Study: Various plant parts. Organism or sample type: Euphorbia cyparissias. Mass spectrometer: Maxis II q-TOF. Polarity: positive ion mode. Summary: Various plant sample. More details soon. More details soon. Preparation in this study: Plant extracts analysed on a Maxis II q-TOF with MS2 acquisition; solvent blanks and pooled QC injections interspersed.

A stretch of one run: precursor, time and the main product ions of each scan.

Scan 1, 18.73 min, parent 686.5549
241.0619[100]; 315.1314[26]; 297.1222[22]; 259.0706[15]; 427.2527[14]; 169.0443[10]; 197.0746[9]; 371.1943[9]; 242.0638[7]; 223.0529[7]; 483.3126[6]; 195.0589[6]; 539.3732[5]; 179.0638[5]

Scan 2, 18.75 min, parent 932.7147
81.0671[100]; 109.0988[89]; 95.0820[83]; 121.0979[72]; 275.1919[66]; 135.1117[65]; 847.6568[63]; 311.2493[58]; 107.0820[57]; 571.4528[56]; 147.1113[55]; 145.0947[54]; 133.0935[54]; 261.2096[53]

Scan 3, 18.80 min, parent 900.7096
547.4545[100]; 579.4425[90]; 495.3874[89]; 563.4471[51]; 575.4151[42]; 249.1747[29]; 451.3635[28]; 267.1895[28]; 183.1309[28]; 251.1915[27]; 548.4552[23]; 109.0981[23]; 481.3794[22]; 509.3988[21]

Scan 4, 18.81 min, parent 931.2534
407.3536[100]; 441.3588[54]; 408.3573[35]; 203.1735[25]; 325.2780[22]; 442.3607[17]; 109.0978[17]; 229.1868[13]; 177.1580[11]; 161.1275[11]; 217.1886[10]; 423.3479[9]; 189.1574[9]; 149.1267[8]

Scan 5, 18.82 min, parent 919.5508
635.2677[100]; 607.2347[58]; 593.2791[49]; 622.2801[44]; 622.2535[44]; 677.2906[28]; 177.0477[27]; 623.2599[26]; 622.2894[24]; 536.2311[23]; 531.2231[22]; 275.1894[21]; 443.2654[21]; 135.1142[21]

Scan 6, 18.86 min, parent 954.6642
309.1388[100]; 407.2124[51]; 327.1493[28]; 425.2211[27]; 291.1274[20]; 281.1447[18]; 571.3619[15]; 263.1313[10]; 109.0977[9]; 541.2980[9]; 197.0902[8]; 310.1410[8]; 119.0824[8]; 954.6517[8]

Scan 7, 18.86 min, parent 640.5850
622.5594[100]; 280.2564[53]; 604.5488[22]; 623.5579[21]; 262.2440[21]; 409.3716[18]; 298.2659[13]; 263.2301[11]; 342.3238[11]; 109.0967[9]; 384.3361[8]; 215.1207[7]; 245.2227[6]; 95.0842[6]

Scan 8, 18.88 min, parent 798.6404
491.3571[100]; 467.3600[97]; 507.3542[45]; 575.4868[28]; 263.2297[21]; 591.4779[20]; 468.3651[17]; 492.3630[16]; 109.0979[13]; 502.3462[11]; 313.2605[9]; 491.4098[9]; 229.1374[8]; 279.2210[8]

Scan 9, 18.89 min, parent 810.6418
479.3579[100]; 503.3563[94]; 263.2286[53]; 519.3538[39]; 504.3640[23]; 241.1377[21]; 480.3618[16]; 591.4799[14]; 245.2173[11]; 109.0990[11]; 507.3912[9]; 121.0966[9]; 575.4946[9]; 279.2254[8]

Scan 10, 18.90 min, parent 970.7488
467.3579[100]; 109.0979[95]; 575.4929[62]; 239.2279[39]; 81.0682[36]; 125.0939[32]; 479.3538[31]; 517.3708[31]; 259.1979[29]; 275.1923[29]; 263.2266[29]; 93.0661[28]; 111.0776[27]; 155.1007[26]

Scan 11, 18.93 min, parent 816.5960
311.1564[100]; 293.1467[46]; 427.2363[40]; 409.2266[36]; 283.1623[20]; 329.1661[17]; 265.1521[14]; 295.1616[12]; 312.1590[9]; 237.1565[7]; 294.1477[7]; 253.1145[7]; 428.2359[6]; 71.0852[6]

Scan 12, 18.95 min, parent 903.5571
625.2442[100]; 149.1262[32]; 121.1011[31]; 177.0490[30]; 241.1308[26]; 609.2591[24]; 163.1421[23]; 339.2242[23]; 434.2918[23]; 199.1436[23]; 423.3476[22]; 303.1370[22]; 593.2614[22]; 313.2874[21]

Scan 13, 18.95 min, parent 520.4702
195.0601[100]; 177.0507[91]; 123.0411[86]; 503.3965[47]; 105.0310[26]; 485.4246[16]; 97.0998[15]; 111.1142[13]; 196.0632[10]; 504.4006[9]; 363.3890[8]; 125.1294[6]; 124.0454[5]; 178.0540[5]

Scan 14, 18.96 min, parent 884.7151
563.4528[100]; 495.3929[75]; 547.4592[74]; 251.1943[39]; 581.4622[34]; 559.4212[30]; 507.3528[28]; 564.4568[24]; 313.2644[23]; 481.3774[23]; 325.2286[22]; 496.3969[16]; 548.4612[15]; 309.2354[15]

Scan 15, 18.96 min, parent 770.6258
441.3619[100]; 325.2807[21]; 407.3579[19]; 442.3658[18]; 191.1747[14]; 203.1743[11]; 109.0981[10]; 161.1288[8]; 189.1573[6]; 149.1283[6]; 217.1890[6]; 135.1139[6]; 147.1143[6]; 205.1901[5]

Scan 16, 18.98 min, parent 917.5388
589.2299[100]; 590.2307[24]; 675.2669[16]; 529.2106[7]; 883.5114[6]; 884.5194[3]; 676.2693[2]; 674.2561[2]; 530.2221[2]; 607.2410[2]

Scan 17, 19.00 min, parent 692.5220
524.3973[100]; 191.1737[35]; 217.1901[33]; 423.3518[31]; 203.1754[29]; 135.1143[24]; 525.4033[24]; 109.0994[21]; 123.1134[17]; 121.0990[16]; 149.1299[16]; 161.1297[14]; 177.1596[13]; 189.1575[13]

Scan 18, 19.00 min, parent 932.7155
259.1998[100]; 275.1929[86]; 109.0983[70]; 467.3613[67]; 313.2663[46]; 507.3916[45]; 133.0984[42]; 95.0838[41]; 121.0990[40]; 587.4600[39]; 147.1122[38]; 571.4594[36]; 159.1133[36]; 119.0825[36]

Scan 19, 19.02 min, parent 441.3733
191.1752[100]; 203.1748[90]; 325.2816[67]; 407.3574[61]; 149.1298[57]; 161.1287[54]; 205.1906[53]; 147.1138[47]; 217.1902[45]; 135.1139[42]; 121.0990[35]; 109.0987[34]; 189.1598[33]; 133.0980[29]

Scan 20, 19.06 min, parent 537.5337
299.2986[100]; 281.2903[62]; 282.2732[55]; 300.3018[11]; 283.2766[6]

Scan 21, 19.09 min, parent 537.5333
537.5255[100]; 299.2997[62]; 282.2746[45]; 281.2888[38]; 300.3033[7]; 283.2773[3]; 519.5109[1]; 253.2577[1]

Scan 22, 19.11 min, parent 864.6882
561.4425[100]; 559.4259[56]; 251.1972[38]; 575.4199[38]; 545.4479[33]; 562.4478[19]; 560.4316[10]; 813.6449[10]; 576.4241[8]; 109.0995[8]; 546.4537[7]; 325.2314[7]; 814.6458[5]; 95.0845[4]

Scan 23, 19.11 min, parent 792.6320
507.3962[100]; 563.4568[83]; 519.3580[51]; 775.5971[28]; 251.1983[24]; 508.4024[21]; 564.4584[14]; 520.3614[12]; 776.6039[9]; 149.1299[7]; 159.1104[5]; 97.0632[5]; 109.0984[4]; 167.1351[3]

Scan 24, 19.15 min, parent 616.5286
399.3198[100]; 191.1765[54]; 207.1350[19]; 209.1520[17]; 400.3226[13]; 205.1926[13]; 195.1353[8]; 399.3727[7]; 203.1795[7]; 135.1148[7]; 192.1800[6]; 149.1304[6]; 217.1923[6]; 95.0844[6]

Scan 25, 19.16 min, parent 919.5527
919.5397[100]; 590.2405[34]; 589.2355[18]; 873.5342[17]; 591.2422[17]; 147.1154[12]; 121.0982[9]; 641.2508[8]; 259.1941[7]; 175.1342[7]; 874.5361[7]; 159.1137[6]; 117.0880[6]; 233.1724[6]

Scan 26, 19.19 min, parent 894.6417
311.1592[100]; 293.1485[55]; 329.1693[42]; 483.3041[22]; 265.1542[20]; 312.1641[14]; 283.1650[13]; 153.0904[12]; 237.1243[9]; 193.0840[9]; 589.3856[8]; 223.1099[8]; 409.2327[7]; 171.0771[7]

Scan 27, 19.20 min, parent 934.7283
95.0841[100]; 849.6824[82]; 491.3681[80]; 934.7197[79]; 311.2527[70]; 545.4517[68]; 303.2253[54]; 81.0694[53]; 109.0990[49]; 107.0842[48]; 149.1296[48]; 147.1149[45]; 185.1309[44]; 135.1154[44]

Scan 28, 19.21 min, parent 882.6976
579.4555[100]; 882.6900[79]; 575.4950[70]; 547.4652[64]; 551.4966[53]; 591.4919[47]; 249.1827[39]; 575.4236[37]; 563.4624[34]; 263.2336[25]; 313.2675[23]; 267.1906[22]; 591.4135[20]; 580.4601[17]

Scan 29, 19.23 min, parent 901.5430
589.2391[100]; 590.2425[21]; 901.5304[15]; 883.5291[6]; 529.2158[5]; 311.1588[3]; 117.0915[2]

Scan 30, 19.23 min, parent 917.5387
589.2397[100]; 917.5291[62]; 590.2448[21]; 561.2420[13]; 675.2708[6]; 589.3247[3]; 562.2620[2]
